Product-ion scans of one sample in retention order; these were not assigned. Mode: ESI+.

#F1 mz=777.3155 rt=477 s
mz,intensity
236.108,6
248.114,6
296.135,7
303.158,6
339.129,7
340.165,6
358.182,14
376.193,22
377.197,9
394.161,28
395.158,10
396.160,9
412.166,100
413.171,36
414.167,28
741.329,8
756.344,6
757.339,7

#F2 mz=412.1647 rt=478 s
mz,intensity
220.068,28
235.102,35
239.095,100
263.106,35
264.113,24
280.120,31
294.115,24
295.133,28
298.086,24
303.156,28
316.116,60
318.104,40
329.192,25
339.121,31
343.142,39
394.151,37
395.153,26
410.166,27

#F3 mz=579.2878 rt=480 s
mz,intensity
236.110,6
250.133,7
278.129,7
280.109,10
282.122,13
296.135,9
358.184,14
376.192,24
377.196,8
394.157,37
395.162,11
396.155,12
412.166,100
413.170,29
414.166,27
525.303,14
543.312,22
544.315,8

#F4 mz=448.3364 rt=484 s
mz,intensity
196.060,10
220.076,10
224.087,8
233.094,9
285.111,9
317.171,9
324.226,10
352.181,9
362.114,10
378.150,13
380.177,11
381.195,20
382.177,9
394.159,13
412.465,10
437.144,9
445.288,9
448.340,100

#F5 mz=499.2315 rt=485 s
mz,intensity
250.139,27
276.150,22
289.143,16
296.091,17
303.156,17
330.185,15
339.131,82
340.135,19
341.129,25
344.208,24
380.182,97
381.183,42
382.180,38
399.155,19
467.204,100
468.203,35
469.211,30
499.234,71

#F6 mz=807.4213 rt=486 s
mz,intensity
233.167,15
251.171,22
313.243,100
325.203,40
340.170,20
342.184,14
358.181,15
374.179,29
392.133,23
537.245,14
539.237,15
563.415,81
564.422,37
565.425,18
774.363,23
792.359,17
804.407,31
805.429,60

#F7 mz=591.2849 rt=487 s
mz,intensity
214.098,1
234.159,1
262.152,1
324.199,1
412.163,1
437.255,1
438.251,1
441.209,1
443.225,1
531.189,2
533.211,2
537.302,3
538.303,1
555.314,8
556.313,5
557.306,1
574.285,1
591.285,100

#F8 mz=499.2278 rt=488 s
mz,intensity
194.082,19
234.103,29
238.138,30
258.113,16
263.136,17
304.156,16
312.120,26
339.127,80
345.214,17
380.179,100
381.189,27
403.977,17
435.184,23
437.178,17
467.203,71
469.198,27
496.332,41
497.237,27

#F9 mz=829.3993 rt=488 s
mz,intensity
291.167,10
349.201,13
353.239,8
376.188,8
392.142,10
394.154,9
410.148,22
412.157,8
587.414,100
588.420,26
603.409,45
604.415,29
605.424,10
813.413,44
814.422,7
826.395,9
827.347,9
829.389,18

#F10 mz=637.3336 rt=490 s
mz,intensity
210.075,10
226.138,11
234.108,10
236.076,12
299.162,9
346.201,12
356.164,10
383.181,8
412.172,9
457.232,100
458.233,19
459.241,14
490.200,8
505.169,14
568.216,12
634.387,11
635.322,13
637.334,23

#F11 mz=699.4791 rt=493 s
mz,intensity
210.075,3
222.106,4
258.100,4
279.083,5
296.125,4
305.107,4
326.111,5
329.146,4
333.127,6
339.143,6
380.182,5
538.436,4
695.450,15
696.307,9
696.380,5
696.452,6
697.444,7
699.479,100

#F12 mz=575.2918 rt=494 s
mz,intensity
168.063,3
246.157,3
258.087,3
328.113,3
334.091,3
431.184,5
441.236,4
445.201,7
461.195,3
491.202,3
503.205,4
504.211,10
509.274,3
517.213,8
518.236,3
539.312,6
540.329,3
575.293,100

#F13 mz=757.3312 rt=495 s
mz,intensity
262.134,17
278.161,22
305.159,19
328.134,18
358.183,30
359.188,20
383.174,16
385.191,23
403.205,79
404.201,25
417.178,51
451.130,21
585.399,19
587.417,16
721.345,21
754.388,28
755.331,21
757.333,100

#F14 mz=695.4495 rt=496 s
mz,intensity
185.051,2
278.162,2
313.247,2
339.132,3
340.143,2
342.184,2
356.217,2
467.335,2
533.411,5
534.406,2
535.428,3
651.424,13
652.428,7
653.431,2
658.405,2
692.375,6
693.360,8
695.450,100

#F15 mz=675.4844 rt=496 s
mz,intensity
333.281,13
361.309,16
381.332,18
415.388,14
416.390,15
433.398,25
435.376,19
441.402,82
442.401,15
449.399,32
451.413,17
459.413,100
460.419,42
461.423,17
475.404,21
477.423,79
478.433,34
505.169,37

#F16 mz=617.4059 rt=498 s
mz,intensity
224.132,3
235.098,3
239.142,5
262.127,4
269.067,3
276.045,3
284.136,3
330.141,3
345.146,3
347.174,3
357.203,3
393.096,3
394.159,5
483.687,4
484.201,4
614.398,4
615.365,10
617.407,100

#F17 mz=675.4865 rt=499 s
mz,intensity
367.322,7
381.336,8
415.394,16
416.396,10
433.399,17
435.377,17
436.387,8
441.406,61
442.408,17
451.412,20
452.414,8
459.416,99
460.420,47
461.426,10
477.425,100
478.425,33
479.426,8
495.435,10

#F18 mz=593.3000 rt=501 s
mz,intensity
222.070,18
287.149,23
289.095,20
297.136,19
329.134,21
359.183,18
376.196,30
394.156,47
395.162,22
412.165,100
413.177,30
414.166,28
533.202,19
557.335,20
573.450,21
590.323,18
591.213,41
591.308,18

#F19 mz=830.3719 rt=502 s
mz,intensity
290.123,9
291.160,9
327.168,8
340.126,13
342.190,17
345.177,18
360.200,100
361.205,23
392.142,9
453.160,19
587.411,35
588.421,10
603.410,70
604.408,22
605.427,19
812.343,9
826.380,9
827.380,12

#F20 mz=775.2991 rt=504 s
mz,intensity
250.137,13
278.134,12
282.122,12
295.124,11
296.141,15
327.165,11
340.176,22
358.183,36
376.194,32
394.156,39
396.156,13
412.167,67
413.168,26
414.163,24
605.425,11
756.370,16
773.340,19
775.290,100

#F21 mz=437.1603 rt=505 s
mz,intensity
199.106,48
220.078,100
233.108,50
263.114,45
274.131,57
282.126,52
289.108,75
298.125,48
303.145,48
321.143,48
338.112,46
355.106,45
362.084,52
375.143,45
392.152,45
401.176,48
434.205,71
435.293,98

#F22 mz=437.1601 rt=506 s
mz,intensity
205.069,66
265.036,44
272.130,93
273.073,50
284.111,51
287.118,57
305.101,51
313.129,51
314.158,49
334.126,59
341.143,46
342.130,72
343.159,78
362.094,100
373.195,46
393.151,47
401.183,69
413.178,54

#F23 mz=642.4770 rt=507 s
mz,intensity
238.091,13
278.160,13
289.151,10
290.136,10
312.110,14
337.107,11
370.132,17
371.142,10
384.176,10
410.146,11
562.435,10
580.453,12
606.446,13
624.472,18
625.460,12
639.333,17
640.356,15
642.473,100

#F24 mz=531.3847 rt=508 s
mz,intensity
182.075,3
206.073,4
208.093,3
217.062,2
220.087,4
221.099,3
223.105,3
232.090,2
234.106,8
235.112,3
246.102,3
248.121,2
276.149,32
277.150,3
292.157,2
293.174,10
529.367,38
531.384,100

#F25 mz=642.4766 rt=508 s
mz,intensity
160.039,12
277.135,10
286.102,10
302.142,10
328.126,14
330.118,11
331.107,10
344.188,11
368.138,10
370.149,14
413.148,11
588.448,10
596.460,10
624.474,23
625.473,12
639.340,23
640.373,10
642.475,100

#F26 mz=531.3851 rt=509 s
mz,intensity
170.078,4
176.127,3
182.078,3
183.082,3
195.082,2
209.103,2
219.079,2
220.093,3
234.101,7
235.110,2
261.123,4
276.148,22
277.154,4
293.171,8
433.283,3
528.339,2
529.368,50
531.385,100

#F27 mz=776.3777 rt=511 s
mz,intensity
308.138,16
321.095,30
322.101,29
326.161,15
327.171,20
337.121,21
340.176,100
341.174,33
342.188,41
358.181,44
359.188,15
373.194,41
376.188,24
391.202,15
417.181,16
758.375,85
759.371,74
776.372,100

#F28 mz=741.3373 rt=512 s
mz,intensity
236.112,5
259.101,6
276.111,4
280.103,6
296.135,7
340.171,5
358.184,7
359.187,4
376.192,12
394.156,17
395.161,6
412.166,28
413.173,8
414.164,7
705.361,7
706.362,9
738.408,4
741.335,100

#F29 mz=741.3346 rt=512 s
mz,intensity
259.107,6
278.132,6
279.135,7
280.107,5
282.120,6
296.137,8
358.183,9
376.191,10
394.158,20
395.162,6
396.151,7
412.167,34
413.168,13
414.166,9
705.357,7
706.366,5
739.367,5
741.335,100

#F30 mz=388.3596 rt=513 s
mz,intensity
169.090,2
219.095,2
236.076,2
260.134,2
261.086,2
276.140,2
283.091,2
296.303,59
297.308,13
298.108,3
305.134,2
329.169,2
330.153,2
331.138,2
342.192,2
345.134,2
386.150,4
388.358,100

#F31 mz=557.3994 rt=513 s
mz,intensity
176.121,5
182.075,6
208.086,6
220.085,6
234.107,7
235.114,8
246.108,6
248.115,5
276.146,32
279.142,9
280.138,6
282.129,17
360.204,30
361.197,7
378.213,25
385.111,5
555.376,25
557.398,100

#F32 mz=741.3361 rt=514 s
mz,intensity
236.091,8
259.107,8
272.122,8
276.146,11
305.181,16
358.183,18
361.179,8
376.184,8
394.160,11
412.169,30
413.171,11
414.171,13
705.362,14
706.356,14
723.328,10
725.332,8
739.358,13
741.334,100

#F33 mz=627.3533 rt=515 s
mz,intensity
250.126,18
258.114,12
274.128,17
298.135,15
305.192,12
323.133,13
325.145,14
332.206,13
333.174,14
358.191,14
363.158,12
380.169,13
477.189,11
569.372,10
598.347,16
624.333,18
625.351,42
627.360,100

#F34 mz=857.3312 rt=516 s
mz,intensity
260.120,18
328.175,31
342.189,19
348.120,18
363.142,76
364.145,29
365.138,25
378.163,100
379.166,27
380.162,28
392.142,20
421.163,16
437.161,64
439.156,18
615.444,36
616.442,16
631.443,15
841.443,15

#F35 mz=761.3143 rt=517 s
mz,intensity
276.148,37
303.157,22
339.130,83
380.182,92
381.184,25
382.181,34
589.434,38
590.433,19
591.450,56
675.250,31
693.254,57
694.259,30
695.255,28
723.324,20
725.335,23
743.305,29
759.327,40
761.313,100

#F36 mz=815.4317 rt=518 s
mz,intensity
313.246,5
351.220,11
353.234,4
355.119,3
380.175,3
539.237,3
577.214,9
578.216,3
579.232,4
587.414,9
588.417,4
589.431,100
590.435,36
591.447,9
811.408,3
812.405,4
813.401,6
815.432,36

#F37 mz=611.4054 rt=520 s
mz,intensity
226.139,7
245.098,7
260.115,8
262.130,9
276.118,8
290.130,12
292.146,11
298.143,7
312.145,9
343.170,11
358.184,17
375.208,21
376.203,10
528.323,12
544.355,32
545.358,11
608.252,13
611.403,100

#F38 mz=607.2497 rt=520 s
mz,intensity
221.091,22
234.102,31
332.157,24
349.197,22
358.186,51
370.171,21
377.195,23
412.177,27
469.243,25
490.214,26
547.233,37
585.274,28
586.277,31
587.284,92
588.269,22
590.303,21
605.362,43
607.244,100

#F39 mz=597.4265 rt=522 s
mz,intensity
234.098,5
250.144,5
260.118,4
275.142,8
276.148,10
288.145,4
312.145,6
327.162,5
329.183,5
342.198,7
344.206,16
345.209,6
433.285,5
502.326,4
530.363,4
594.238,5
595.395,9
597.426,100

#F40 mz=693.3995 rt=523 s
mz,intensity
211.076,2
240.214,3
273.105,3
305.171,4
328.123,3
353.146,2
364.155,3
370.154,3
411.169,4
414.196,3
437.172,5
505.309,7
533.408,14
535.425,3
677.386,3
690.403,3
691.392,6
693.401,100

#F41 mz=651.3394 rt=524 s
mz,intensity
246.046,26
280.106,24
294.119,34
328.117,41
330.117,33
368.143,64
374.178,26
392.145,22
410.153,75
411.154,32
412.150,28
428.164,80
429.162,27
597.350,31
615.367,100
616.361,27
649.390,25
651.342,89

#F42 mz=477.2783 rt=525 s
mz,intensity
236.119,4
238.138,5
258.097,5
289.112,4
290.171,4
330.185,5
342.203,4
346.217,12
365.159,12
398.677,4
408.135,12
409.130,4
410.131,11
433.107,4
435.035,4
460.378,4
475.325,5
477.275,100

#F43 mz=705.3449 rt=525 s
mz,intensity
261.154,7
262.130,7
278.185,13
282.122,7
296.197,100
297.197,18
338.235,6
360.199,29
378.209,12
392.142,14
393.146,6
394.138,7
410.151,31
411.161,7
412.153,12
702.391,6
703.389,9
705.349,40

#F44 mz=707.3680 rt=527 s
mz,intensity
272.120,16
279.134,12
280.132,13
296.194,45
303.126,13
317.138,13
360.200,68
361.197,23
378.212,31
410.143,36
412.153,14
414.264,11
510.448,13
673.401,23
674.407,12
691.394,15
705.362,36
707.372,100

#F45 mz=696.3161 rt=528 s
mz,intensity
185.051,26
186.051,4
310.126,4
312.129,7
313.119,3
314.125,4
319.149,10
326.162,5
327.154,4
340.175,15
341.175,6
342.189,15
355.125,14
357.119,5
535.419,21
536.427,6
693.387,4
696.316,100

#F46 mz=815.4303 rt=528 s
mz,intensity
351.220,11
353.240,6
358.185,11
394.156,7
396.156,8
412.164,20
413.170,6
414.160,10
577.220,8
587.414,10
589.430,100
590.433,37
591.437,11
776.378,8
777.380,7
812.400,10
813.404,10
815.431,39

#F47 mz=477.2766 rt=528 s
mz,intensity
171.044,3
222.106,3
275.124,3
277.158,4
305.144,4
328.175,3
340.094,3
345.217,6
346.221,11
365.166,12
366.160,5
408.135,6
410.123,4
417.251,7
417.699,3
418.262,5
474.348,4
477.276,100

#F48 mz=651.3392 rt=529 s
mz,intensity
280.107,35
328.121,51
329.115,26
368.140,48
370.148,24
392.148,40
394.146,27
395.178,37
410.151,100
411.160,26
428.162,73
429.164,40
437.150,24
603.405,29
604.410,26
615.362,82
616.368,38
651.345,80

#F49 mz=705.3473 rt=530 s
mz,intensity
233.166,10
235.178,4
278.181,12
296.195,100
297.199,17
354.301,30
355.313,7
356.165,4
358.184,7
376.189,6
392.140,14
393.144,6
394.142,5
410.150,17
411.153,7
412.156,4
510.445,7
705.346,34

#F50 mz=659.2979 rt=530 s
mz,intensity
236.123,7
265.146,5
278.163,12
315.130,4
410.149,7
578.305,12
579.310,5
614.276,8
616.268,6
631.297,14
632.313,8
633.304,8
643.374,5
655.425,5
656.418,6
657.285,34
657.440,19
659.296,100

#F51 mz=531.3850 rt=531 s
mz,intensity
159.088,4
182.075,4
194.074,5
220.085,4
234.103,5
246.108,4
247.106,4
261.125,4
262.128,3
276.147,19
277.149,7
278.162,21
279.171,6
293.178,6
295.184,7
395.271,7
529.370,15
531.385,100

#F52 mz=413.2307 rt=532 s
mz,intensity
196.104,2
236.116,1
244.087,1
278.157,2
279.136,2
288.100,1
301.115,46
302.119,8
303.146,3
313.164,1
314.124,1
331.161,1
342.118,2
360.860,1
392.132,1
405.709,2
411.309,25
413.229,100

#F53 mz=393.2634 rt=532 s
mz,intensity
149.005,48
150.010,5
150.999,2
222.106,1
235.108,1
236.125,2
250.140,1
254.118,2
264.144,2
279.136,4
281.143,12
282.141,2
298.306,1
362.084,1
374.193,1
375.236,2
390.370,5
393.263,100

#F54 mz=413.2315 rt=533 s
mz,intensity
223.105,1
226.978,1
242.079,1
248.128,1
273.087,1
293.132,1
301.112,34
302.117,6
303.126,1
315.142,1
316.025,1
324.180,1
330.188,1
342.097,1
364.100,1
373.281,1
411.307,6
413.229,100

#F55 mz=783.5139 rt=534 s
mz,intensity
301.118,6
327.160,3
328.173,4
342.188,4
344.185,4
385.192,6
386.196,7
391.247,9
393.262,100
394.266,24
413.230,98
414.233,22
415.231,3
437.158,4
611.416,4
613.430,5
779.345,4
780.348,6

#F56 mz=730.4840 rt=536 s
mz,intensity
244.202,13
280.268,5
292.270,27
293.274,4
310.282,23
311.287,5
328.276,4
410.142,7
518.450,10
519.455,7
536.456,100
537.460,51
538.465,8
554.467,38
555.470,20
556.467,4
727.382,6
728.364,4

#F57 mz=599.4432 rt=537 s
mz,intensity
233.098,4
234.102,7
250.135,10
259.113,6
264.152,5
274.129,4
275.134,9
276.145,18
312.140,5
314.156,4
327.169,7
328.166,6
342.192,12
344.207,23
513.327,5
532.383,5
597.426,37
599.442,100

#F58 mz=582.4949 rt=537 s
mz,intensity
237.086,7
262.129,8
274.139,5
276.106,7
290.141,7
312.134,6
328.128,6
355.185,5
392.132,10
410.149,10
465.425,6
548.451,6
564.398,13
565.402,9
579.239,6
579.413,29
580.422,28
582.499,100

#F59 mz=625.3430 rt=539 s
mz,intensity
262.138,10
273.131,9
274.139,21
275.136,12
276.145,24
293.176,9
303.160,9
327.173,10
342.189,12
344.201,13
489.226,11
539.962,11
557.402,9
588.449,12
621.977,87
622.972,14
623.438,23
625.341,100

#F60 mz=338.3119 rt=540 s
mz,intensity
196.845,12
223.203,11
239.231,13
240.208,19
247.215,20
254.227,19
261.230,24
269.245,20
275.262,11
282.244,11
294.290,11
296.295,12
303.276,99
304.274,15
320.295,16
321.288,60
322.291,27
338.312,100

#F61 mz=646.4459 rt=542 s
mz,intensity
260.119,2
262.101,2
276.144,2
294.154,2
308.138,4
324.155,2
344.184,2
372.174,2
390.168,2
394.149,3
412.156,3
517.414,4
518.399,2
557.954,2
618.454,2
643.434,8
644.375,3
646.446,100

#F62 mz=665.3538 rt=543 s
mz,intensity
281.110,22
294.121,24
328.114,40
330.116,22
356.159,25
368.144,94
374.175,23
392.144,29
394.141,20
410.153,100
411.157,48
412.151,60
428.163,45
429.165,22
430.151,26
629.378,60
630.383,37
665.354,44

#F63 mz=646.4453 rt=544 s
mz,intensity
212.181,9
258.104,5
259.108,5
272.119,6
276.149,6
295.120,6
305.172,7
344.200,5
410.156,7
573.388,7
583.361,6
597.730,5
627.407,8
629.352,8
630.326,5
643.444,14
644.411,11
646.442,100

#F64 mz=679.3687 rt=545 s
mz,intensity
234.102,13
248.116,16
276.128,14
305.172,56
328.120,13
346.222,29
368.142,15
369.147,18
373.226,34
392.141,18
410.148,58
411.153,18
412.153,26
428.159,26
643.394,16
644.402,18
677.398,100
679.375,36

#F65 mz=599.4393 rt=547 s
mz,intensity
218.080,5
246.100,3
247.114,4
250.134,4
260.124,5
274.133,4
275.135,4
276.148,9
277.152,3
288.136,3
313.150,5
327.173,4
342.188,4
344.205,11
345.209,4
531.388,5
597.425,16
599.439,100

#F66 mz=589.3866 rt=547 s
mz,intensity
208.093,8
236.131,9
249.128,8
276.151,9
278.171,34
279.159,8
280.141,11
282.121,13
297.136,9
353.189,15
360.200,100
361.201,13
378.208,64
379.213,18
392.140,8
570.358,9
587.389,12
589.385,19

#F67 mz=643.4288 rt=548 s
mz,intensity
260.119,21
261.125,32
276.148,100
277.150,27
288.146,41
289.149,19
322.154,19
339.174,32
344.206,73
345.210,25
407.228,49
529.368,29
575.373,76
576.375,36
587.368,33
640.442,22
641.449,41
643.431,84

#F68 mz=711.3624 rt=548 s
mz,intensity
236.119,10
276.142,7
288.148,6
291.157,7
305.173,100
306.174,33
332.154,11
380.178,25
381.181,6
407.188,40
408.194,11
409.184,8
410.217,8
641.287,14
675.383,10
676.379,10
709.394,7
711.364,58

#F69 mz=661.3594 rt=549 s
mz,intensity
235.108,5
272.115,5
316.141,6
328.174,7
346.187,9
356.168,9
364.151,6
374.172,6
392.143,41
393.146,15
394.137,15
410.151,100
411.153,35
412.149,38
643.348,42
644.355,19
645.353,10
659.451,7

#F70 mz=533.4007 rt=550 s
mz,intensity
159.075,8
196.095,4
210.116,5
221.092,5
222.106,11
223.115,7
234.106,5
235.102,4
263.146,6
278.164,100
279.168,19
295.189,27
296.189,9
397.287,29
398.292,11
416.349,11
531.372,13
533.406,53

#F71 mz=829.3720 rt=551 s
mz,intensity
264.150,20
330.186,78
371.216,26
378.169,53
380.174,35
407.187,67
408.178,29
743.302,24
744.295,20
745.307,24
793.396,32
794.402,27
795.390,26
811.364,38
812.365,28
813.355,34
827.406,27
829.374,100

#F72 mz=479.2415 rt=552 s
mz,intensity
235.103,23
248.110,7
250.144,7
260.123,7
303.159,24
304.162,10
309.166,59
310.176,16
344.206,7
346.219,26
347.225,8
361.190,11
408.137,30
409.130,11
410.135,11
441.257,13
443.258,9
479.242,100

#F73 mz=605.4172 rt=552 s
mz,intensity
220.090,39
234.108,43
247.107,24
248.119,31
272.130,23
276.150,86
278.160,24
279.167,23
293.171,37
339.178,29
346.210,24
363.128,28
410.145,24
411.162,32
559.415,38
560.410,35
603.398,29
605.412,100

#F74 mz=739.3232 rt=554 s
mz,intensity
220.084,9
234.096,10
243.117,10
262.101,11
276.140,12
278.159,38
327.157,10
334.173,8
340.183,8
342.185,14
343.192,10
347.154,8
358.182,26
376.189,13
646.283,14
735.460,10
737.520,16
739.326,100

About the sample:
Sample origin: Cyanobacteria
MS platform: microTOF LC
Preparation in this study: Crude extracts and 75% and 100% MeOH fractions after C8 chromatography; analysed by LC-MS on a microTOF LC instrument.
This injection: method: microTOF LC; material: culture extract; setting: freshwater
Title: Freshwater Cyanobacteria Crudes and Fractions University of Hawaii at Manoa
Keywords: Freshwater Cyanobacteria
MassIVE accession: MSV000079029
